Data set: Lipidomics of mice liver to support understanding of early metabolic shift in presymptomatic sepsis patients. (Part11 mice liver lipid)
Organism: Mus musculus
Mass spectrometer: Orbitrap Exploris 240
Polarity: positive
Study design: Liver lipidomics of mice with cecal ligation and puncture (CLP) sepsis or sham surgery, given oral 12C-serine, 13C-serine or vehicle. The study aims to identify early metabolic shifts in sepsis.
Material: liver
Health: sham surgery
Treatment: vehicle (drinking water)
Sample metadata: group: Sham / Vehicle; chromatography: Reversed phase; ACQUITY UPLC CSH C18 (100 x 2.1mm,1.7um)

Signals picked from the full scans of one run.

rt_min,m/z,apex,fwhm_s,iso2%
0.74,281.138,7.5e6,3,-
0.74,846.442,6.4e6,2,-
0.74,437.193,5.7e6,5,-
0.74,397.201,4.0e6,3,-
0.74,295.118,3.8e6,3,-
0.74,502.316,2.7e6,3,-
0.74,203.086,2.4e6,3,-
0.74,299.121,2.2e6,3,-
0.75,458.254,1.0e7,3,-
0.75,736.354,2.6e6,3,-
0.76,250.119,9.3e6,3,-
0.76,498.804,2.7e6,3,-
0.86,245.111,3.5e6,3,4
0.88,223.064,2.5e6,3,-
0.99,568.340,6.9e7,3,7
1.03,430.404,2.3e6,3,-
1.04,544.340,4.6e7,3,5
1.04,526.293,2.1e7,4,6
1.06,494.324,2.7e6,5,6
1.07,520.340,7.0e7,3,5
1.07,297.082,1.9e7,3,-
1.07,223.064,1.3e7,3,-
1.07,389.112,1.2e7,3,22
1.07,434.170,1.0e7,3,20
1.07,299.062,7.4e6,3,-
1.07,371.101,6.3e6,3,19
1.07,411.094,4.1e6,3,20
1.07,298.082,4.1e6,3,-
1.07,427.068,3.4e6,3,26
1.07,299.078,2.7e6,3,5
1.08,502.293,9.5e6,3,5
1.11,478.293,2.7e6,3,5
1.16,400.415,2.2e6,3,4
1.21,356.389,2.2e7,3,3
1.22,282.279,2.6e6,3,-
1.33,523.359,3.4e6,4,-
1.34,496.340,2.3e8,4,5
1.34,518.322,7.9e6,3,-
1.34,634.291,3.8e6,3,7
1.40,529.399,1.0e7,4,4
1.41,508.188,4.2e7,4,27
1.41,223.064,3.2e7,3,-
1.41,522.355,1.7e7,4,6
1.41,454.293,1.2e7,3,4
1.41,501.086,9.5e6,4,33
1.41,298.082,8.1e6,4,-
1.41,225.043,3.5e6,3,-
1.41,300.061,2.9e6,4,-
1.42,463.131,9.2e7,3,26
1.42,371.101,4.3e7,3,17
1.42,297.082,3.6e7,3,-
1.42,445.120,3.3e7,4,24
1.42,480.157,1.8e7,4,29
1.42,299.062,1.4e7,4,-
1.42,485.113,1.0e7,4,25
1.42,355.070,5.3e6,4,17
1.42,299.078,5.2e6,3,-
1.42,202.078,4.8e6,4,-
1.42,522.204,4.5e6,4,30
1.42,604.363,3.9e6,4,7
1.42,281.051,3.9e6,4,11
1.42,224.063,3.6e6,4,-
1.42,225.060,3.2e6,3,-
1.43,531.274,2.4e6,4,-
1.49,480.309,6.8e6,4,4
1.90,524.371,5.8e7,5,5
1.97,269.226,2.6e6,3,-
1.97,286.229,2.4e6,3,-
1.98,298.347,2.2e6,4,-
1.99,575.105,6.5e6,4,-
1.99,559.131,4.8e6,4,40
1.99,375.095,2.4e6,4,-
2.00,554.176,2.7e8,4,31
2.00,371.101,2.1e8,4,18
2.00,582.207,6.3e7,4,32
2.00,537.149,6.3e7,4,34
2.00,519.139,2.0e7,4,34
2.00,482.324,1.9e7,4,4
2.00,355.070,1.4e7,4,20
2.00,202.078,1.1e7,3,-
2.00,223.064,9.2e6,4,-
2.00,596.223,9.1e6,5,33
2.00,576.106,4.0e6,4,-
2.00,445.120,3.7e6,4,31
2.00,577.103,3.5e6,3,-
2.00,203.086,3.4e6,3,-
2.00,225.043,2.8e6,3,-
2.00,315.093,2.7e6,4,-
2.00,299.062,2.4e6,4,-
2.00,568.191,2.3e6,4,-
2.01,297.082,3.2e6,3,17
2.03,284.331,4.3e6,4,-
2.16,686.574,1.2e7,4,10
2.16,691.530,9.1e6,5,10
2.16,353.266,7.9e6,3,3
2.16,745.514,5.8e6,3,13
2.16,415.237,4.0e6,5,3
2.16,685.577,2.6e6,4,-
2.16,707.503,2.5e6,5,14
2.16,690.532,2.2e6,5,-
2.19,714.605,2.9e6,6,11
2.23,371.101,9.2e6,4,18
2.24,440.410,5.3e7,3,5
2.64,627.419,3.8e6,5,11
2.91,628.194,5.3e8,5,43
2.91,371.101,4.8e7,5,18
2.91,656.226,3.9e7,5,44
2.91,223.064,3.4e7,5,-
2.91,202.078,1.6e7,4,-
2.91,445.120,1.5e7,5,26
2.91,593.158,1.3e7,5,41
2.91,355.070,5.8e6,5,25
2.91,633.150,5.5e6,4,-
2.91,389.112,3.8e6,4,-
2.91,203.086,3.6e6,4,-
2.92,611.168,2.7e7,5,40
2.92,649.124,9.7e6,5,44
2.92,670.241,6.6e6,5,38
2.92,224.063,4.1e6,4,-
2.92,634.151,4.0e6,4,28
2.92,225.060,3.0e6,5,-
2.92,241.074,2.2e6,5,-
3.13,747.592,6.2e6,5,11
3.13,801.576,5.6e6,4,14
3.13,739.606,2.6e6,3,-
3.14,381.298,1.9e7,3,3
3.14,742.637,1.1e7,4,12
3.14,443.268,3.3e6,5,4
3.14,741.640,2.4e6,4,-
3.19,614.143,2.5e6,4,40
3.22,445.120,1.8e7,3,24
3.22,522.204,1.6e7,3,26
3.25,554.176,2.9e6,4,36
3.26,468.441,2.8e7,4,6
3.32,371.316,9.1e6,3,4
3.32,393.298,3.4e6,4,3
3.42,371.101,3.8e6,3,19
3.43,478.178,3.3e6,3,27
3.44,723.588,2.8e6,4,13
3.44,362.298,2.3e6,4,-
3.56,538.145,2.2e7,3,32
3.56,521.118,1.6e7,3,31
3.56,566.176,2.2e6,3,33
3.67,532.391,6.3e6,5,7
3.69,504.360,2.3e6,3,-
3.72,540.426,8.2e6,4,-
3.73,445.120,1.2e7,4,24
3.73,685.187,8.6e6,4,57
3.73,724.143,6.3e6,4,-
3.73,884.543,4.1e6,3,-
3.73,355.070,2.4e6,4,-
3.74,702.213,8.0e8,4,52
3.74,730.245,4.1e7,5,53
3.74,758.276,1.5e7,4,46
3.74,667.177,1.1e7,4,59
3.74,744.261,9.9e6,4,45
3.74,371.101,8.1e6,4,20
3.74,707.169,6.0e6,4,42
3.74,725.142,5.6e6,4,19
3.74,703.134,4.3e6,4,-
3.74,223.063,3.9e6,4,-
3.74,315.093,3.7e6,4,-
3.74,299.062,2.6e6,3,-
3.74,429.089,2.3e6,4,-
3.74,297.082,2.2e6,5,-
3.75,202.078,1.9e7,5,-
3.75,723.142,8.1e6,5,-
3.75,593.158,6.1e6,5,-
3.75,203.086,4.8e6,5,-
3.75,594.158,3.8e6,5,-
3.76,628.195,3.4e6,5,42
3.78,656.226,2.4e6,4,39
3.92,338.342,2.6e6,5,2
4.05,836.543,2.3e6,4,26
4.10,667.177,2.4e6,5,43
4.15,596.223,4.3e7,4,35
4.15,519.139,5.7e6,4,30
4.35,762.180,7.8e6,7,56
4.44,552.197,8.4e6,5,34
4.49,822.482,3.4e6,5,21
4.49,801.552,3.3e6,5,17
4.50,829.584,2.4e6,4,14
4.54,612.163,3.2e7,5,43
4.71,552.197,5.2e6,5,41
4.74,776.232,6.2e8,5,60
4.74,804.264,3.3e7,5,58
4.74,202.078,1.7e7,4,-
4.74,741.195,7.3e6,5,67
4.74,797.161,7.3e6,5,64
4.74,818.280,6.6e6,5,57
4.74,203.086,3.5e6,5,-
4.74,371.101,2.8e6,5,-
4.74,778.156,2.3e6,6,-
4.75,832.295,1.3e7,5,58
4.75,781.187,3.0e6,5,65
4.75,836.292,2.7e6,4,-
4.79,726.530,3.4e6,5,-
4.79,670.468,3.1e6,5,-
4.91,762.180,1.5e7,5,57
4.91,790.211,2.5e6,5,55
4.99,754.538,2.9e6,7,12
5.01,568.457,3.8e6,5,9
5.05,804.554,5.5e6,7,21
5.16,778.538,3.0e6,7,-
5.25,780.554,2.7e7,7,13
5.28,762.180,9.7e6,5,59
5.30,790.211,5.2e6,6,58
5.33,808.512,4.4e6,6,15
5.35,804.553,1.9e7,7,15
5.36,854.569,7.7e6,7,17
5.40,670.242,4.8e7,5,45
5.51,876.560,5.5e6,5,15
5.52,754.538,2.9e6,7,13
5.66,830.569,8.2e7,6,15
5.68,852.554,5.0e6,6,17
5.68,902.575,4.4e6,6,19
5.70,762.507,7.4e6,6,13
5.70,784.515,2.3e6,6,18
5.71,780.554,2.6e7,7,13
5.73,686.182,2.2e7,5,49
5.73,730.538,1.5e7,7,11
5.76,804.553,9.7e6,7,-
5.86,626.216,1.1e7,5,43
5.90,792.554,7.4e6,7,15
5.95,756.554,7.8e7,14,12
5.95,762.180,2.4e6,7,59
6.06,806.569,1.7e8,7,14
6.06,780.554,3.9e7,7,13
6.06,788.522,1.3e7,7,14
6.06,828.551,1.0e7,5,-
6.06,802.536,2.4e6,5,-
6.07,778.536,3.9e6,12,-
6.07,844.525,2.5e6,5,31
6.07,702.214,2.3e6,5,53
6.08,818.569,3.0e6,9,-
6.11,738.507,4.9e6,6,12
6.13,815.213,3.3e6,6,69
6.13,832.584,2.8e6,9,-
6.14,850.251,4.0e8,6,70
6.14,878.282,3.6e7,6,65
6.14,202.078,1.0e7,8,-
6.14,906.313,9.2e6,7,74
6.14,892.299,5.9e6,7,78
6.14,851.359,2.3e6,6,-
6.15,871.180,3.8e6,6,70
6.19,762.507,3.1e6,7,-
6.24,626.216,3.2e6,6,39
6.26,730.245,6.3e6,6,51
6.29,702.214,1.1e7,6,48
6.29,685.187,2.5e6,6,54
6.29,595.137,2.3e6,6,39
6.31,782.569,2.6e8,7,14
6.31,804.551,1.3e7,6,-
6.32,768.554,7.9e6,7,14
6.32,820.525,2.9e6,6,20
6.32,698.500,2.3e6,7,18
6.37,714.507,2.7e6,7,15
6.52,744.260,6.3e6,7,52
6.52,723.143,5.4e6,6,57
6.53,730.245,1.9e7,7,51
6.53,707.169,6.7e6,6,49
6.55,702.213,3.9e7,7,49
6.55,595.137,6.8e6,7,40
6.55,667.176,3.5e6,6,46
6.57,764.522,1.2e7,15,17
6.57,738.507,5.0e6,9,-
6.58,778.536,3.2e6,8,-
6.59,756.553,1.5e8,6,12
6.60,794.569,7.8e6,8,16
6.60,776.522,3.8e6,6,-
6.61,744.554,6.7e7,6,12
6.61,369.352,4.4e6,10,-
6.61,790.537,3.4e6,6,-
6.67,714.507,2.4e6,15,-
6.68,703.575,7.8e7,7,12
6.69,725.557,2.5e6,4,-
6.70,828.551,4.8e7,12,15
6.71,845.528,5.9e6,12,-
6.73,1231.331,3.0e6,6,-
6.74,826.044,5.8e6,9,-
6.74,201.639,2.3e6,8,-
6.75,806.569,3.0e9,8,15
6.75,817.558,3.9e6,8,-
6.76,202.078,2.7e7,8,-
6.76,740.522,2.3e7,7,14
6.76,1220.339,5.3e6,7,-
6.76,201.646,4.6e6,8,-
6.76,890.523,3.0e6,12,-
6.78,203.086,7.0e6,8,-
6.78,1228.322,3.6e6,7,-
6.78,422.762,3.0e6,6,-
6.78,928.591,2.2e6,7,-
6.79,806.490,1.7e7,8,14
6.79,825.544,5.4e6,10,-
6.79,1231.835,3.6e6,8,-
6.83,844.525,1.2e7,12,-
6.84,706.539,4.6e6,8,-
6.84,829.054,2.8e6,10,-
6.84,1254.832,2.7e6,11,-
6.85,770.570,1.0e7,14,-
6.97,832.585,3.0e8,8,16
6.97,854.567,1.7e7,8,16
6.97,738.647,5.2e6,9,15
6.97,870.541,4.4e6,7,27
6.99,836.544,1.7e7,7,16
7.14,772.292,2.4e6,6,54
7.16,744.260,4.1e7,7,53
7.18,792.553,5.5e6,5,30
7.19,732.554,5.2e7,9,13
7.19,909.545,3.3e6,6,-
7.20,821.530,2.8e6,5,-
7.22,536.165,3.9e6,7,33
7.23,904.591,1.2e8,7,16
7.23,887.564,2.7e7,6,16
7.23,627.535,2.0e7,7,12
7.23,930.608,5.7e6,5,-
7.24,782.493,1.7e7,10,-
7.24,858.598,5.4e6,8,-
7.24,802.474,2.2e6,12,-
7.25,203.081,3.5e6,8,-
7.25,793.022,2.2e6,11,-
7.27,624.508,2.7e6,8,-
7.28,782.569,2.9e9,9,13
7.28,203.086,6.7e6,8,-
7.28,623.503,3.4e6,8,-
7.28,859.602,3.0e6,8,-
7.29,764.522,7.4e8,8,14
7.29,202.078,2.8e7,8,-
7.31,783.498,7.6e6,10,-
7.31,837.610,3.2e6,8,-
7.32,792.518,2.6e6,9,-
7.33,786.504,6.1e6,11,-
7.34,806.568,7.9e7,3,-
7.36,804.551,2.4e7,16,-
7.36,820.524,6.4e6,10,-
7.36,818.570,2.3e6,6,-
7.45,830.567,1.6e7,7,-
7.45,846.540,3.9e6,7,-
7.48,820.584,1.8e7,7,15
7.48,760.201,9.2e6,7,-
7.48,761.202,7.3e6,7,38
7.48,852.231,5.7e6,7,66
7.48,705.591,2.8e6,8,-
7.49,808.585,5.0e8,8,14
7.49,766.563,4.1e6,7,-
7.50,790.538,2.0e8,8,14
7.50,812.545,2.2e7,8,14
7.50,880.591,3.7e6,7,-
7.55,398.762,3.5e6,9,-
7.56,758.569,4.3e9,10,12
7.57,202.078,3.2e7,10,-
7.57,778.047,6.4e6,9,-
7.58,203.086,7.1e6,8,-
7.59,759.455,5.0e6,8,-
7.60,758.497,2.4e7,10,-
7.60,1149.344,5.0e6,10,-
7.61,1156.829,5.4e6,9,-
7.61,769.557,5.1e6,12,-
7.61,1159.338,3.4e6,5,-
7.62,777.540,6.1e6,8,-
7.62,776.232,5.0e6,8,-
7.62,842.521,3.7e6,14,-
7.62,778.233,3.5e6,6,-
7.62,741.192,2.9e6,7,79
7.63,1148.338,5.1e6,9,-
7.65,1156.321,4.6e6,9,-
7.65,1159.831,3.5e6,7,-
7.65,1160.339,2.4e6,10,-
7.66,780.551,4.4e7,15,-
7.66,796.524,1.1e7,12,-
7.66,777.233,3.9e6,7,-
7.66,781.055,2.9e6,5,-
7.80,700.234,1.1e7,7,55
7.80,822.540,5.8e6,11,-
7.81,820.585,3.3e7,9,15
7.82,784.585,6.3e8,9,13
7.82,741.526,8.5e7,8,5
7.82,806.567,2.5e7,12,-
7.82,834.600,9.9e6,9,17
7.83,1480.038,6.5e6,7,43
7.85,740.522,1.8e8,8,-
7.85,762.504,6.3e6,9,-
7.85,784.508,2.7e6,10,-
7.89,720.553,3.0e6,9,15
7.95,792.590,3.0e6,12,-
8.00,952.301,1.8e7,8,77
8.02,924.270,2.5e8,8,80
8.02,980.332,9.8e6,8,86
8.02,966.316,4.8e6,8,70
8.04,850.251,3.3e6,8,62
8.08,766.538,1.1e8,9,12
8.08,796.585,1.4e7,9,15
8.08,788.520,5.2e6,9,-
8.10,775.595,3.3e6,9,14
8.12,753.613,5.3e7,9,12
8.13,834.600,3.8e6,9,15
8.13,908.293,3.6e6,9,64
8.13,752.607,3.2e6,9,-
8.14,852.230,8.9e6,9,68
8.15,818.607,3.6e6,9,12
